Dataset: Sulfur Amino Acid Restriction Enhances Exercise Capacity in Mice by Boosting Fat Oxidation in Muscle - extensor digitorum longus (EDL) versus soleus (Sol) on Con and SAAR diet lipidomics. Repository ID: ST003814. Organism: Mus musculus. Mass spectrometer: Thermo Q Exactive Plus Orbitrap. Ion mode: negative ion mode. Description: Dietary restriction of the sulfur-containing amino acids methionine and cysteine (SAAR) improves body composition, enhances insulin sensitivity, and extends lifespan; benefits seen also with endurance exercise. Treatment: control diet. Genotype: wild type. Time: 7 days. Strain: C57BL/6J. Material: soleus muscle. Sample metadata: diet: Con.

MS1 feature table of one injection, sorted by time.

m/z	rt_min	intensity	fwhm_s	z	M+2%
409.223	6.62	2.4e5	50	-	-
379.177	6.62	2.2e5	35	-	-
643.310	6.62	2.0e5	36	-	-
800.394	6.62	1.6e5	34	-	-
273.207	6.62	1.5e5	8	-	-
577.323	6.62	1.5e5	60	-	-
536.235	6.62	1.5e5	17	-	-
363.203	6.62	1.5e5	7	-	-
361.142	6.62	1.5e5	14	-	-
571.312	6.62	1.5e5	59	-	-
403.198	6.62	1.5e5	7	-	-
225.113	6.62	1.3e5	43	-	-
499.255	6.62	1.2e5	15	-	-
325.166	6.65	6.8e5	52	1	25
731.327	6.65	6.4e5	17	1	31
758.347	6.65	5.5e5	18	1	-
411.239	6.65	4.9e5	21	-	-
341.197	6.65	3.6e5	64	-	-
589.323	6.65	3.5e5	59	-	-
315.182	6.65	3.3e5	43	-	-
357.192	6.65	3.3e5	77	-	-
641.296	6.65	3.2e5	60	-	-
313.166	6.65	3.1e5	43	-	-
435.224	6.65	3.0e5	11	-	-
789.368	6.65	2.7e5	36	1	47
816.387	6.65	2.7e5	32	-	-
515.286	6.65	2.5e5	76	-	-
739.375	6.65	2.4e5	48	1	-
587.306	6.65	2.4e5	56	-	-
721.365	6.65	2.4e5	73	-	-
293.140	6.65	2.3e5	66	-	-
443.265	6.65	2.1e5	77	-	-
476.260	6.65	2.1e5	20	-	-
699.336	6.65	1.9e5	49	-	-
726.357	6.65	1.9e5	39	-	-
543.281	6.65	1.9e5	70	-	-
683.342	6.65	1.8e5	18	-	-
329.197	6.65	1.7e5	52	-	-
885.471	6.65	1.6e5	15	-	-
578.285	6.65	1.6e5	18	-	-
744.366	6.65	1.6e5	28	-	-
527.286	6.65	1.5e5	41	-	-
579.267	6.65	1.2e5	13	-	-
869.438	6.65	1.2e5	28	-	-
303.124	6.65	1.1e5	11	-	-
753.392	6.67	6.5e5	38	1	-
519.281	6.67	4.8e5	65	-	-
453.190	6.67	3.7e5	11	-	-
575.308	6.67	3.6e5	74	-	-
668.315	6.67	3.5e5	59	-	-
413.255	6.67	2.8e5	59	-	-
666.341	6.67	2.1e5	62	-	-
405.182	6.67	2.1e5	7	-	-
543.222	6.67	2.0e5	8	-	-
479.287	6.67	1.8e5	20	-	-
601.322	6.67	1.7e5	45	-	-
513.307	6.67	1.6e5	57	-	-
811.396	6.67	1.6e5	35	-	-
480.209	6.67	1.3e5	6	-	-
645.310	6.67	1.3e5	11	-	-
703.355	6.67	1.3e5	22	-	-
610.309	6.67	1.2e5	21	-	-
591.303	6.69	7.4e5	57	1	-
737.397	6.69	3.3e5	43	-	-
677.340	6.69	2.6e5	57	-	-
665.375	6.69	1.9e5	45	-	-
265.144	6.69	1.8e5	28	-	-
631.334	6.69	1.8e5	70	-	-
679.355	6.72	7.4e5	46	1	-
267.160	6.72	4.1e5	64	-	-
663.360	6.72	3.8e5	55	1	-
457.281	6.72	2.7e5	67	-	-
591.338	6.72	2.6e5	50	-	-
811.434	6.72	2.6e5	41	-	-
647.329	6.72	2.3e5	80	-	-
594.278	6.72	2.3e5	64	-	-
441.250	6.72	2.1e5	74	-	-
383.208	6.72	2.0e5	80	-	-
337.166	6.72	1.7e5	95	-	-
328.221	6.72	1.7e5	38	-	-
359.244	6.72	1.3e5	25	-	-
795.439	6.72	1.3e5	14	-	-
515.248	6.72	1.2e5	6	-	-
666.301	6.72	1.2e5	15	-	-
349.202	6.74	8.4e5	63	1	-
623.292	6.74	8.2e5	25	-	-
657.290	6.74	5.9e5	38	-	-
599.248	6.74	5.5e5	17	1	34
626.267	6.74	4.6e5	17	1	-
381.229	6.74	4.1e5	31	-	-
742.351	6.74	3.5e5	37	1	-
363.182	6.74	3.1e5	66	-	-
455.265	6.74	2.4e5	71	-	-
270.208	6.74	2.1e5	8	-	-
415.271	6.74	1.8e5	53	-	-
633.350	6.74	1.7e5	55	-	-
487.292	6.74	1.6e5	62	-	-
724.342	6.74	1.5e5	49	-	-
377.198	6.74	1.2e5	6	-	-
349.166	6.74	1.2e5	38	-	-
845.395	6.74	1.1e5	20	-	-
814.372	6.74	1.1e5	23	-	-
467.265	6.74	1.1e5	32	-	-
323.187	6.76	5.8e5	21	-	-
665.339	6.76	4.7e5	59	-	-
219.176	6.76	3.9e5	13	-	-
385.260	6.76	3.7e5	52	-	-
287.223	6.76	3.6e5	24	-	-
355.177	6.76	2.0e5	84	-	-
309.135	6.76	2.0e5	8	-	-
224.166	6.76	1.9e5	10	-	-
659.287	6.76	1.8e5	13	-	-
541.302	6.76	1.4e5	35	-	-
665.303	6.76	1.3e5	8	-	-
771.358	6.76	1.2e5	35	-	-
511.291	6.76	1.2e5	31	-	-
723.345	6.76	1.1e5	21	-	-
796.404	6.76	1.1e5	10	-	-
539.227	6.76	9.9e4	11	-	-
684.310	6.79	6.7e5	17	1	-
345.148	6.79	4.9e5	10	-	-
329.140	6.79	4.8e5	11	-	-
737.360	6.79	2.1e5	71	-	-
347.143	6.79	1.6e5	7	-	-
957.492	6.79	1.5e5	15	-	-
621.313	6.81	9.6e5	24	1	-
311.150	6.81	7.2e5	23	1	-
301.202	6.81	5.6e5	27	1	-
349.130	6.81	3.1e5	8	-	-
357.229	6.81	3.1e5	70	-	-
517.302	6.81	2.7e5	62	-	-
240.059	6.81	2.2e5	7	-	-
401.255	6.81	1.8e5	57	-	-
705.371	6.81	1.8e5	57	-	-
483.297	6.81	1.7e5	58	-	-
557.333	6.81	1.5e5	56	-	-
552.274	6.81	1.4e5	7	-	-
359.151	6.81	1.2e5	6	-	-
717.332	6.81	1.1e5	8	-	-
229.181	6.83	8.1e5	14	-	-
224.028	6.83	8.0e5	11	-	-
277.181	6.83	7.7e5	10	1	-
327.218	6.83	7.6e5	45	-	-
249.186	6.83	3.7e5	11	-	-
735.381	6.83	2.2e5	55	-	-
795.402	6.83	2.0e5	53	-	-
554.246	6.83	1.8e5	7	-	-
265.108	6.83	1.8e5	13	-	-
241.057	6.83	1.6e5	6	-	-
793.423	6.83	1.6e5	35	-	-
271.171	6.83	1.5e5	7	-	-
391.213	6.83	1.1e5	62	-	-
580.301	6.83	9.8e4	13	-	-
375.181	6.86	5.9e5	24	1	-
391.175	6.86	2.1e5	11	-	-
883.455	6.86	1.9e5	37	-	-
469.281	6.86	1.8e5	60	-	-
425.255	6.86	1.8e5	46	-	-
341.140	6.86	1.5e5	6	-	-
405.251	6.86	1.5e5	14	-	-
531.317	6.86	1.4e5	49	-	-
326.206	6.86	1.2e5	28	-	-
273.150	6.86	1.0e5	11	-	-
315.218	6.88	5.9e5	13	1	-
369.228	6.88	3.5e5	60	-	-
233.118	6.88	2.7e5	10	-	-
223.170	6.88	1.8e5	14	-	-
331.156	6.88	1.6e5	32	-	-
536.280	6.88	1.2e5	13	-	-
664.324	6.88	1.2e5	20	-	-
650.346	6.88	1.2e5	50	-	-
353.234	6.90	6.0e5	23	1	-
221.118	6.90	5.9e5	10	-	-
311.187	6.90	4.5e5	37	-	-
719.348	6.90	2.8e5	41	1	-
439.270	6.90	2.7e5	30	-	-
427.270	6.90	2.7e5	53	-	-
231.175	6.90	2.4e5	18	-	-
261.150	6.90	2.3e5	36	-	-
499.292	6.90	2.1e5	67	-	-
471.297	6.90	2.1e5	56	-	-
485.312	6.90	2.0e5	55	-	-
527.323	6.90	1.5e5	59	-	-
584.256	6.90	1.4e5	11	-	-
291.124	6.90	1.3e5	10	-	-
301.145	6.90	1.2e5	10	-	-
575.343	6.90	1.2e5	25	-	-
319.155	6.90	1.1e5	36	-	-
242.148	6.90	1.1e5	7	-	-
240.103	6.90	1.1e5	6	-	-
872.414	6.90	1.1e5	17	-	-
383.244	6.93	3.6e5	66	-	-
503.287	6.93	2.3e5	66	-	-
453.286	6.93	1.8e5	52	-	-
279.124	6.93	1.6e5	21	-	-
798.378	6.93	1.4e5	32	-	-
411.203	6.93	1.0e5	11	-	-
787.353	6.93	9.7e4	20	-	-
213.113	6.93	9.5e4	10	-	-
325.202	6.95	5.6e5	69	-	-
251.129	6.95	4.9e5	35	-	-
335.187	6.95	4.7e5	32	1	-
610.272	6.95	4.1e5	13	1	-
247.170	6.95	3.9e5	27	-	-
247.134	6.95	3.4e5	11	-	-
315.161	6.95	3.2e5	35	-	-
321.171	6.95	2.8e5	59	-	-
361.166	6.95	2.6e5	23	-	-
363.146	6.95	1.9e5	8	-	-
379.213	6.95	1.6e5	42	-	-
355.192	6.95	1.3e5	8	-	-
459.297	6.95	1.3e5	28	-	-
867.461	6.95	1.2e5	18	-	-
422.328	6.95	1.1e5	6	-	-
775.374	6.95	1.0e5	11	-	-
541.242	6.95	9.9e4	10	-	-
367.249	6.97	4.4e5	34	1	-
809.418	6.97	1.9e5	49	-	-
782.384	6.97	9.8e4	25	-	-
347.187	7.00	6.3e5	55	1	-
339.218	7.00	3.5e5	71	-	-
501.308	7.00	2.0e5	66	-	-
308.159	7.00	1.6e5	13	-	-
543.354	7.00	1.1e5	43	-	-
399.275	7.02	4.2e5	39	1	-
539.323	7.02	1.1e5	38	-	-
441.286	7.04	5.0e5	25	1	-
321.132	7.04	4.8e5	10	-	-
307.192	7.04	3.7e5	73	-	-
365.233	7.04	2.2e5	66	-	-
361.179	7.04	1.0e5	8	-	-
559.349	7.04	1.0e5	11	-	-
395.208	7.07	2.7e5	13	-	-
423.275	7.07	1.6e5	55	-	-
278.184	7.07	1.5e5	8	-	-
495.259	7.07	1.3e5	8	-	-
603.337	7.07	9.9e4	14	-	-
397.260	7.09	3.6e5	50	-	-
280.163	7.09	1.2e5	21	-	-
425.291	7.11	3.0e5	64	-	-
261.113	7.11	2.8e5	13	-	-
497.312	7.11	2.2e5	53	-	-
339.145	7.11	1.7e5	31	-	-
409.260	7.11	1.3e5	57	-	-
835.430	7.11	1.2e5	13	-	-
321.243	7.11	1.2e5	13	-	-
555.354	7.11	1.2e5	45	-	-
496.064	7.14	9.4e5	13	1	94
243.197	7.14	7.3e5	15	1	-
220.147	7.14	5.9e5	15	-	-
283.138	7.14	2.7e5	18	-	-
381.265	7.14	2.6e5	98	-	-
287.129	7.14	2.3e5	10	-	-
429.286	7.14	1.8e5	58	-	-
343.260	7.14	1.6e5	13	-	-
363.218	7.14	1.2e5	55	-	-
495.296	7.14	1.2e5	42	-	-
587.361	7.14	1.1e5	10	-	-
295.155	7.16	9.9e5	10	1	-
355.249	7.16	7.3e5	13	1	-
417.226	7.16	5.4e5	13	1	-
225.186	7.16	5.2e5	11	-	-
235.170	7.16	4.1e5	14	-	-
237.150	7.16	3.3e5	52	-	-
455.302	7.16	3.1e5	39	-	-
500.058	7.16	3.1e5	13	-	-
411.275	7.16	2.5e5	48	-	-
629.408	7.16	2.4e5	8	-	-
331.249	7.16	2.4e5	13	-	-
389.161	7.16	2.4e5	10	-	-
347.151	7.16	2.2e5	15	-	-
671.454	7.16	2.0e5	7	-	-
431.221	7.16	1.9e5	6	-	-
559.331	7.16	1.9e5	6	-	-
443.302	7.16	1.8e5	59	-	-
343.155	7.16	1.6e5	17	-	-
373.260	7.16	1.5e5	34	-	-
329.153	7.16	1.4e5	14	-	-
250.054	7.16	1.2e5	7	-	-
529.338	7.16	9.9e4	50	-	-
329.234	7.18	5.8e5	42	1	-
207.103	7.18	5.7e5	15	-	-
501.271	7.18	3.9e5	10	-	-
309.154	7.18	3.1e5	10	-	-
591.427	7.18	2.6e5	6	-	-
317.176	7.18	2.4e5	39	-	-
333.171	7.18	2.0e5	56	-	-
457.200	7.18	1.9e5	7	-	-
541.338	7.18	1.8e5	46	-	-
254.119	7.18	1.8e5	6	-	-
211.053	7.18	1.7e5	10	-	-
207.175	7.18	1.7e5	8	-	-
571.349	7.18	1.4e5	35	-	-
356.171	7.18	1.4e5	10	-	-
722.367	7.18	1.3e5	11	1	-
535.311	7.18	1.2e5	36	-	-
361.203	7.18	1.1e5	36	-	-
484.218	7.18	1.1e5	7	-	-
401.291	7.18	1.0e5	35	-	-
426.295	7.18	9.4e4	14	-	-
341.176	7.21	1.0e6	8	1	-
291.160	7.21	7.6e5	15	1	-
337.201	7.21	5.5e5	18	1	-
235.134	7.21	3.9e5	28	-	-
281.139	7.21	3.4e5	13	-	-
367.177	7.21	2.2e5	11	-	-
387.276	7.21	1.4e5	31	-	-
515.323	7.21	1.3e5	63	-	-
404.150	7.21	1.1e5	14	-	-
257.212	7.23	1.0e6	15	1	-
327.254	7.23	8.9e5	10	1	-
309.207	7.23	5.7e5	50	1	-
319.192	7.23	5.0e5	35	1	-
365.197	7.23	4.0e5	76	-	-
289.145	7.23	2.9e5	29	-	-
499.328	7.23	2.2e5	53	-	-
457.318	7.23	2.1e5	52	-	-
379.202	7.23	2.1e5	8	-	-
471.333	7.23	2.0e5	52	-	-
535.343	7.23	2.0e5	50	-	-
467.302	7.23	1.8e5	55	-	-
347.244	7.23	1.7e5	20	-	-
445.199	7.23	1.5e5	10	-	-
511.328	7.23	1.4e5	50	-	-
401.197	7.23	1.3e5	6	-	-
300.255	7.23	1.2e5	18	-	-
350.126	7.23	1.2e5	14	-	-
387.077	7.23	1.2e5	13	-	-
271.192	7.25	1.0e6	22	1	-
323.223	7.25	9.9e5	18	1	-
379.156	7.25	2.0e5	14	-	-
201.150	7.25	1.5e5	35	-	-
437.291	7.25	1.3e5	56	-	-
403.176	7.25	1.2e5	7	-	-
467.244	7.28	1.6e5	10	-	-
257.095	7.28	1.2e5	7	-	-
363.114	7.30	6.1e5	8	1	52
323.169	7.30	1.6e5	20	-	-
390.133	7.30	1.2e5	7	-	-
431.338	7.30	1.1e5	11	-	-
369.265	7.32	6.5e5	22	1	-
263.129	7.32	2.7e5	25	-	-
251.202	7.32	2.6e5	10	-	-
469.317	7.32	2.4e5	48	1	-
701.333	7.32	2.1e5	11	1	-
525.343	7.32	1.7e5	55	-	-
419.243	7.32	1.6e5	21	-	-
495.333	7.32	1.4e5	45	-	-
496.046	7.32	1.3e5	13	-	-
347.223	7.32	1.3e5	77	-	-
539.359	7.32	1.2e5	60	-	-
373.142	7.32	1.1e5	7	-	-
343.249	7.35	5.7e5	21	1	-
329.270	7.35	2.4e5	14	-	-
369.183	7.35	1.5e5	31	-	-
235.098	7.35	1.5e5	15	-	-
494.049	7.35	1.3e5	20	-	-
278.148	7.35	9.6e4	8	-	-
273.090	7.37	9.4e5	10	-	-
427.307	7.37	3.9e5	34	1	-
275.087	7.37	3.6e5	7	-	-
343.192	7.37	2.9e5	10	-	-
573.330	7.37	2.3e5	14	-	-
403.153	7.37	2.3e5	8	-	-
481.317	7.37	1.8e5	38	-	-
513.343	7.37	1.8e5	52	-	-
379.108	7.37	1.3e5	8	-	-
617.356	7.37	1.3e5	15	-	-
450.359	7.37	1.2e5	8	-	-
495.216	7.37	1.2e5	13	-	-
437.255	7.37	1.2e5	36	-	-
221.118	7.37	1.1e5	25	-	-
501.344	7.37	9.5e4	43	-	-
279.164	7.39	8.9e5	17	1	-
345.207	7.39	6.5e5	11	1	-
357.265	7.39	4.6e5	13	1	-
441.252	7.39	4.3e5	11	1	-
529.304	7.39	2.7e5	11	-	-
305.176	7.39	2.3e5	34	-	-
489.250	7.39	2.2e5	14	-	-
327.161	7.39	1.7e5	15	-	-
463.255	7.39	1.3e5	10	-	-
407.244	7.39	1.3e5	42	-	-
569.370	7.39	9.6e4	56	-	-
413.291	7.42	5.8e5	25	1	-
397.226	7.42	5.8e5	11	1	-
343.213	7.42	3.8e5	76	1	-
299.026	7.42	3.7e5	8	-	-
485.279	7.42	3.0e5	13	-	-
359.048	7.42	2.7e5	8	-	-
245.095	7.42	1.7e5	8	-	-
396.146	7.42	1.1e5	13	-	-
363.254	7.42	1.0e5	86	-	-
369.127	7.42	9.9e4	14	-	-
227.202	7.44	8.2e5	10	1	-
393.172	7.44	3.5e5	15	1	-
314.078	7.44	3.4e5	7	-	-
315.075	7.44	2.2e5	8	-	-
298.046	7.44	2.0e5	10	-	-
341.270	7.44	1.9e5	27	-	-
